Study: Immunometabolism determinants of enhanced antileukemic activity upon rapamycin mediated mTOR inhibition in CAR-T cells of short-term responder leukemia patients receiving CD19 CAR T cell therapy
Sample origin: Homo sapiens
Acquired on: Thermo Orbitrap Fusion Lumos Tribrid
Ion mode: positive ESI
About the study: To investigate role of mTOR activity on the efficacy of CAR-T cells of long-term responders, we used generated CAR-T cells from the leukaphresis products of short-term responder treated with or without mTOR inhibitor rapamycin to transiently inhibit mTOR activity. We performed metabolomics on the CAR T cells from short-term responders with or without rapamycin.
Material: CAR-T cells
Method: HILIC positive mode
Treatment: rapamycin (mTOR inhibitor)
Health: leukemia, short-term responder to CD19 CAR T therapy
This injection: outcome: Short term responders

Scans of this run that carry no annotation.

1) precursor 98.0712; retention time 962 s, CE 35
m/z	INTENSITY
41.058	7695
57.975	8349
58.891	9931
69.923	9999
84.931	8276

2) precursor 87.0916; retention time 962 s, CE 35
m/z	INTENSITY
42.591	6391
43.292	6635
43.424	7987
44.854	7538
50.726	9999
55.005	8661
57.128	7021
61.056	7446
61.776	7865
63.221	7094
66.253	8207
72.673	7338
77.288	7084

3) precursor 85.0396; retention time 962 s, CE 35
m/z	INTENSITY
45.827	7846
50.725	9999
74.600	7914

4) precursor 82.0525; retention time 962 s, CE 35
m/z	INTENSITY
49.184	7621
51.385	7675
53.399	7197
53.636	9540
76.147	7436
76.331	8202
78.720	9999
79.208	9350

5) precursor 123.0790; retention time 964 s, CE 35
m/z	INTENSITY
41.172	7670
42.086	7616
46.560	7890
48.471	7489
52.874	9350
59.176	7856
67.737	8476
109.947	8998
112.450	9999
113.876	9125

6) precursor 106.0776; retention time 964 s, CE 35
m/z	INTENSITY
42.427	8988
42.444	7450
43.975	7299
44.399	6791
45.014	8705
45.515	9687
45.543	7465
50.684	8568
64.674	7480
74.449	8305
87.834	8998
88.268	9071
93.705	7851
99.013	8515
103.318	9999
